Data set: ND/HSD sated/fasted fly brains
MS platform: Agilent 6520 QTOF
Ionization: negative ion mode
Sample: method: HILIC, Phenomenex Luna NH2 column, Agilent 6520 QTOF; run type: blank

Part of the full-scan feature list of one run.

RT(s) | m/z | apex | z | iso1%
2036 | 312.980 | 6.2e2 | - | -
2036 | 254.904 | 5.5e2 | - | -
2037 | 59.015 | 8.6e2 | - | -
2037 | 214.913 | 8.4e2 | - | -
2037 | 209.936 | 5.8e2 | - | -
2038 | 358.876 | 9.2e2 | - | -
2038 | 150.936 | 9.1e2 | - | -
2038 | 311.905 | 8.2e2 | - | -
2038 | 605.999 | 7.0e2 | - | -
2039 | 519.855 | 9.2e2 | - | -
2039 | 199.168 | 7.5e2 | - | -
2039 | 176.928 | 7.4e2 | - | -
2039 | 430.834 | 7.3e2 | - | -
2039 | 594.776 | 6.7e2 | - | -
2039 | 477.839 | 5.8e2 | - | -
2039 | 538.946 | 5.7e2 | - | -
2040 | 272.882 | 7.7e2 | - | -
2040 | 448.988 | 5.8e2 | - | -
2041 | 314.899 | 7.3e2 | - | -
2041 | 115.079 | 6.2e2 | - | -
2041 | 205.160 | 5.8e2 | - | -
2042 | 293.890 | 1.0e3 | - | -
2042 | 227.201 | 7.3e2 | - | -
2042 | 137.936 | 6.8e2 | - | -
2042 | 358.882 | 6.5e2 | - | -
2042 | 354.855 | 6.4e2 | - | -
2042 | 1016.987 | 6.0e2 | - | -
2043 | 691.976 | 1.3e3 | 1 | 24
2043 | 519.846 | 7.7e2 | - | -
2043 | 458.827 | 6.9e2 | - | -
2044 | 274.880 | 1.2e3 | - | -
2044 | 120.038 | 9.6e2 | - | -
2044 | 209.068 | 9.6e2 | - | -
2044 | 500.834 | 8.5e2 | - | -
2044 | 214.911 | 6.4e2 | - | -
2044 | 881.025 | 5.8e2 | - | -
2044 | 168.964 | 5.5e2 | - | -
2045 | 311.909 | 8.3e2 | - | -
2045 | 580.816 | 6.3e2 | - | -
2046 | 552.817 | 7.9e2 | 1 | 53
2046 | 196.906 | 7.9e2 | - | -
2046 | 212.913 | 7.4e2 | - | -
2046 | 364.888 | 6.1e2 | - | -
2048 | 379.907 | 5.7e2 | - | -
2049 | 435.087 | 9.6e2 | - | -
2049 | 235.181 | 8.0e2 | - | -
2049 | 330.916 | 7.7e2 | - | -
2049 | 439.878 | 6.2e2 | - | -
2049 | 94.981 | 5.8e2 | - | -
2049 | 152.034 | 5.7e2 | - | -
2049 | 173.077 | 5.5e2 | - | -
2050 | 270.879 | 1.3e3 | - | -
2051 | 500.838 | 1.1e3 | - | -
2051 | 260.920 | 8.1e2 | - | -
2051 | 458.831 | 7.9e2 | - | -
2052 | 380.905 | 1.1e3 | - | -
2053 | 194.939 | 1.3e3 | - | -
2053 | 186.974 | 1.2e3 | - | -
2053 | 325.023 | 6.3e2 | - | -
2053 | 275.108 | 6.2e2 | - | -
2054 | 247.047 | 1.3e3 | - | -
2054 | 330.913 | 7.6e2 | - | -
2054 | 194.903 | 7.1e2 | - | -
2054 | 152.929 | 6.7e2 | - | -
2054 | 580.811 | 5.9e2 | - | -
2055 | 533.810 | 7.8e2 | - | -
2056 | 253.020 | 1.2e3 | - | -
2056 | 441.870 | 8.4e2 | - | -
2056 | 358.880 | 8.1e2 | - | -
2056 | 417.075 | 5.8e2 | - | -
2057 | 141.017 | 7.4e2 | - | -
2058 | 294.890 | 8.8e2 | - | -
2058 | 261.061 | 5.5e2 | - | -
2061 | 257.924 | 1.2e3 | - | -
2061 | 339.897 | 6.5e2 | - | -
2063 | 807.992 | 8.6e2 | - | -
2063 | 994.029 | 5.8e2 | - | -
2064 | 374.853 | 6.8e2 | - | -
2066 | 439.876 | 8.0e2 | - | -
2067 | 287.911 | 7.8e2 | - | -
2068 | 442.873 | 5.4e2 | - | -
2069 | 415.872 | 9.3e2 | - | -
2069 | 314.903 | 7.5e2 | - | -
2069 | 209.934 | 5.9e2 | - | -
2069 | 275.102 | 5.7e2 | - | -
2070 | 176.927 | 5.8e2 | - | -
2070 | 173.075 | 5.5e2 | - | -
2072 | 370.869 | 1.1e3 | - | -
2072 | 115.076 | 1.0e3 | - | -
2072 | 881.023 | 5.4e2 | - | -
2073 | 152.933 | 6.2e2 | - | -
2073 | 533.816 | 6.0e2 | - | -
2073 | 227.203 | 5.5e2 | - | -
2074 | 311.906 | 7.3e2 | - | -
2075 | 249.025 | 1.3e3 | - | -
2075 | 535.813 | 9.2e2 | - | -
2075 | 225.080 | 6.5e2 | - | -
2075 | 168.965 | 6.0e2 | - | -
2075 | 260.921 | 5.5e2 | - | -
2076 | 416.874 | 5.5e2 | - | -
